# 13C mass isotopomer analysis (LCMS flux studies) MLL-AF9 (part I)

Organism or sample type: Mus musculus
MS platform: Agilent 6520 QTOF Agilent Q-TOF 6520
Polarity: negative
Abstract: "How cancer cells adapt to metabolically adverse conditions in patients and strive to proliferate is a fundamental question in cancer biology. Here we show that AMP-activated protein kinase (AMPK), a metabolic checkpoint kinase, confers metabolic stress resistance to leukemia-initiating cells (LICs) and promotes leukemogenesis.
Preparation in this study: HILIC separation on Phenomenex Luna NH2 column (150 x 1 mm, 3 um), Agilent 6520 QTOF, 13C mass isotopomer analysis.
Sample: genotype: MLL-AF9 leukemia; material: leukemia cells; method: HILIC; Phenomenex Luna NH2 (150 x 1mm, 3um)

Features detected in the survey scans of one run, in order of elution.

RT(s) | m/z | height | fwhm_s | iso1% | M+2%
435 | 196.027 | 5.2e3 | 18 | - | -
435 | 730.466 | 1.8e3 | 23 | - | -
436 | 855.555 | 4.9e3 | 36 | - | -
436 | 316.116 | 4.2e3 | 37 | - | -
436 | 908.587 | 2.9e3 | 36 | - | -
436 | 251.101 | 1.6e3 | 9 | - | -
436 | 857.556 | 1.3e3 | 38 | - | -
436 | 734.542 | 1.2e3 | 51 | 55 | -
436 | 265.122 | 1.2e3 | 16 | - | -
437 | 832.520 | 1.9e3 | 23 | 67 | -
437 | 261.056 | 1.5e3 | 23 | - | -
438 | 806.503 | 5.1e3 | 30 | - | -
438 | 678.451 | 2.2e3 | 16 | - | -
438 | 805.551 | 2.1e3 | 38 | - | -
438 | 751.548 | 1.3e3 | 59 | - | -
438 | 822.588 | 1.2e3 | 12 | - | -
439 | 659.564 | 5.3e3 | 146 | - | -
439 | 847.650 | 3.6e3 | 53 | - | -
439 | 661.543 | 2.5e3 | 16 | - | -
439 | 653.113 | 1.3e3 | 26 | - | -
440 | 472.242 | 1.4e3 | 41 | - | -
441 | 907.584 | 5.6e3 | 37 | - | -
441 | 1006.583 | 2.3e3 | 28 | 68 | 43
441 | 687.607 | 2.3e3 | 115 | - | -
442 | 596.524 | 5.1e3 | 90 | 47 | 15
442 | 465.154 | 3.4e3 | 33 | - | -
442 | 807.505 | 2.6e3 | 38 | - | -
442 | 503.095 | 2.1e3 | 36 | - | -
442 | 815.561 | 1.2e3 | 23 | - | -
442 | 411.986 | 1.2e3 | 28 | - | -
443 | 873.451 | 1.8e3 | 13 | - | -
443 | 558.464 | 1.8e3 | 51 | - | -
444 | 631.138 | 4.3e3 | 24 | - | -
444 | 271.093 | 2.9e3 | 25 | 23 | -
444 | 826.578 | 2.7e3 | 27 | - | -
444 | 522.034 | 1.9e3 | 23 | - | -
445 | 273.000 | 3.5e3 | 28 | - | -
445 | 1131.598 | 1.6e3 | 24 | - | -
445 | 271.151 | 1.4e3 | 14 | - | -
446 | 756.153 | 2.8e3 | 22 | 32 | 26
446 | 881.168 | 2.6e3 | 19 | 28 | -
446 | 503.085 | 2.3e3 | 12 | - | -
446 | 368.244 | 1.6e3 | 20 | - | -
446 | 274.049 | 1.3e3 | 13 | - | -
447 | 773.059 | 2.0e3 | 20 | - | -
447 | 713.187 | 1.7e3 | 246 | - | -
447 | 251.097 | 1.4e3 | 12 | - | -
447 | 523.100 | 1.4e3 | 39 | - | -
447 | 1131.197 | 1.3e3 | 17 | - | -
448 | 599.499 | 3.1e3 | 70 | - | -
448 | 506.122 | 1.8e3 | 25 | - | -
448 | 1006.182 | 1.7e3 | 16 | - | -
448 | 912.049 | 1.6e3 | 18 | - | -
448 | 1023.089 | 1.3e3 | 15 | - | -
448 | 662.020 | 1.3e3 | 19 | - | -
449 | 896.075 | 4.3e3 | 17 | 31 | 40
449 | 1146.107 | 1.9e3 | 15 | 43 | 57
449 | 688.610 | 1.6e3 | 96 | - | -
449 | 696.172 | 1.2e3 | 30 | - | -
450 | 1124.123 | 4.6e3 | 13 | 42 | 54
450 | 646.046 | 3.5e3 | 21 | - | -
450 | 523.028 | 2.7e3 | 21 | - | -
450 | 787.036 | 2.3e3 | 18 | 29 | 34
450 | 502.075 | 2.0e3 | 11 | - | -
450 | 753.075 | 1.6e3 | 15 | - | -
451 | 670.610 | 2.4e3 | 196 | - | -
451 | 523.035 | 2.4e3 | 20 | - | -
451 | 704.461 | 1.4e3 | 9 | - | -
451 | 288.974 | 1.4e3 | 32 | - | -
452 | 771.061 | 5.5e3 | 18 | 26 | -
452 | 537.005 | 4.4e3 | 22 | - | -
452 | 667.598 | 3.6e3 | 251 | - | -
452 | 396.016 | 1.8e3 | 23 | - | -
452 | 560.472 | 1.4e3 | 41 | - | -
453 | 1021.091 | 2.4e3 | 16 | - | -
453 | 966.587 | 1.4e3 | 24 | 56 | -
455 | 543.013 | 1.6e3 | 29 | - | -
456 | 891.596 | 3.6e3 | 32 | 51 | 27
456 | 826.589 | 3.0e3 | 34 | - | -
457 | 841.573 | 4.5e3 | 32 | - | -
457 | 806.515 | 2.5e3 | 7 | - | -
458 | 417.998 | 1.7e3 | 33 | - | -
458 | 815.556 | 1.3e3 | 30 | - | -
459 | 867.587 | 1.6e3 | 26 | - | -
460 | 642.590 | 1.7e3 | 118 | - | -
460 | 827.588 | 1.6e3 | 68 | - | -
461 | 181.965 | 4.8e3 | 45 | - | -
461 | 597.527 | 2.2e3 | 57 | - | -
461 | 865.573 | 1.6e3 | 8 | - | -
461 | 869.573 | 1.5e3 | 35 | 58 | -
461 | 662.536 | 1.5e3 | 54 | - | -
462 | 702.542 | 1.3e3 | 16 | - | -
462 | 231.133 | 1.3e3 | 22 | - | -
463 | 912.570 | 2.9e3 | 70 | 52 | -
463 | 806.529 | 2.1e3 | 6 | - | -
463 | 183.962 | 2.0e3 | 22 | - | -
464 | 391.286 | 1.3e3 | 30 | - | -
464 | 217.119 | 1.2e3 | 12 | - | -
465 | 227.104 | 2.1e3 | 31 | - | -
465 | 788.533 | 1.7e3 | 70 | - | -
465 | 844.576 | 1.6e3 | 7 | 72 | -
465 | 763.522 | 1.5e3 | 44 | - | -
466 | 674.488 | 1.9e3 | 38 | - | -
466 | 701.510 | 1.7e3 | 35 | - | -
466 | 600.501 | 1.6e3 | 85 | - | -
466 | 807.538 | 1.4e3 | 12 | - | -
466 | 189.032 | 1.3e3 | 20 | - | -
467 | 874.447 | 1.5e3 | 19 | - | -
467 | 688.609 | 1.3e3 | 22 | - | -
468 | 911.564 | 5.2e3 | 152 | - | -
470 | 873.449 | 3.1e3 | 29 | 49 | -
470 | 132.012 | 2.7e3 | 27 | - | -
471 | 838.548 | 3.2e3 | 57 | 35 | 17
471 | 728.540 | 2.3e3 | 39 | - | -
471 | 811.523 | 1.6e3 | 83 | 78 | -
471 | 720.494 | 1.5e3 | 89 | - | -
472 | 330.921 | 1.7e3 | 19 | - | -
472 | 620.451 | 1.4e3 | 42 | - | -
473 | 465.146 | 2.7e3 | 11 | - | -
473 | 806.546 | 2.6e3 | 10 | - | -
473 | 756.516 | 1.7e3 | 23 | - | -
473 | 189.034 | 1.7e3 | 19 | - | -
473 | 850.616 | 1.5e3 | 6 | - | -
473 | 699.499 | 1.4e3 | 36 | - | -
474 | 465.154 | 2.4e3 | 7 | - | -
474 | 198.952 | 1.6e3 | 10 | - | -
474 | 227.103 | 1.6e3 | 11 | - | -
475 | 703.532 | 1.3e3 | 31 | - | -
476 | 864.565 | 4.6e3 | 70 | - | -
477 | 251.104 | 2.0e3 | 17 | - | -
477 | 697.174 | 1.2e3 | 55 | - | -
479 | 820.548 | 3.5e3 | 13 | - | -
479 | 677.537 | 2.0e3 | 9 | - | -
479 | 997.014 | 1.7e3 | 87 | - | -
479 | 261.133 | 1.7e3 | 45 | - | -
479 | 723.506 | 1.7e3 | 50 | - | -
480 | 729.545 | 1.2e3 | 47 | - | -
481 | 719.463 | 1.5e3 | 38 | - | -
482 | 790.544 | 1.4e3 | 10 | - | -
483 | 808.520 | 5.1e3 | 41 | - | -
483 | 767.540 | 2.3e3 | 38 | - | -
483 | 700.501 | 1.3e3 | 18 | - | -
484 | 848.650 | 4.7e3 | 222 | - | -
484 | 208.934 | 4.4e3 | 33 | - | -
484 | 257.924 | 1.4e3 | 11 | - | -
484 | 823.592 | 1.2e3 | 19 | - | -
485 | 232.924 | 5.2e3 | 32 | - | -
485 | 631.507 | 3.0e3 | 46 | 50 | -
485 | 718.458 | 2.8e3 | 36 | - | -
485 | 671.467 | 2.1e3 | 53 | - | -
485 | 727.528 | 2.1e3 | 60 | - | -
485 | 248.043 | 1.5e3 | 78 | - | -
485 | 401.049 | 1.3e3 | 12 | - | -
485 | 838.628 | 1.3e3 | 8 | - | -
485 | 314.904 | 1.3e3 | 24 | - | -
486 | 172.957 | 3.7e3 | 34 | - | -
486 | 830.575 | 3.3e3 | 82 | - | -
486 | 702.539 | 2.2e3 | 26 | - | -
486 | 286.915 | 2.1e3 | 13 | - | -
486 | 581.074 | 1.7e3 | 76 | - | -
486 | 580.078 | 1.4e3 | 63 | - | -
486 | 515.279 | 1.3e3 | 85 | - | -
487 | 320.124 | 4.9e3 | 26 | - | -
487 | 465.143 | 2.4e3 | 14 | - | -
487 | 210.932 | 2.2e3 | 20 | - | -
487 | 198.954 | 2.2e3 | 32 | - | -
487 | 326.034 | 2.2e3 | 64 | - | -
487 | 251.104 | 2.1e3 | 11 | - | -
487 | 189.045 | 2.0e3 | 4 | - | -
487 | 154.946 | 1.9e3 | 32 | - | -
488 | 755.537 | 3.7e3 | 71 | - | -
488 | 207.067 | 2.1e3 | 10 | - | -
488 | 329.093 | 1.9e3 | 46 | - | -
488 | 662.531 | 1.8e3 | 8 | - | -
488 | 336.897 | 1.3e3 | 17 | - | -
488 | 517.151 | 1.2e3 | 30 | - | -
489 | 829.580 | 3.1e3 | 107 | - | -
489 | 598.497 | 1.6e3 | 9 | - | -
490 | 871.571 | 5.7e3 | 29 | 57 | -
490 | 258.920 | 5.5e3 | 31 | - | -
490 | 890.624 | 4.5e3 | 31 | 28 | -
490 | 661.537 | 4.3e3 | 56 | - | -
490 | 749.534 | 3.5e3 | 52 | 69 | -
490 | 822.579 | 2.7e3 | 26 | - | -
490 | 345.088 | 2.5e3 | 53 | - | -
490 | 578.497 | 2.3e3 | 86 | - | -
490 | 235.038 | 1.8e3 | 27 | - | -
490 | 330.919 | 1.8e3 | 31 | - | -
490 | 796.908 | 1.3e3 | 19 | 77 | -
491 | 619.434 | 3.2e3 | 47 | - | -
491 | 515.154 | 3.0e3 | 46 | - | -
491 | 312.907 | 2.4e3 | 27 | 33 | -
491 | 443.233 | 2.1e3 | 20 | - | -
491 | 388.132 | 1.2e3 | 40 | - | -
492 | 249.031 | 5.6e3 | 27 | 12 | -
492 | 393.276 | 4.3e3 | 33 | 24 | -
492 | 673.482 | 4.1e3 | 46 | 46 | 94
492 | 678.459 | 3.2e3 | 30 | - | -
492 | 261.055 | 2.2e3 | 24 | - | -
492 | 807.560 | 1.5e3 | 9 | - | -
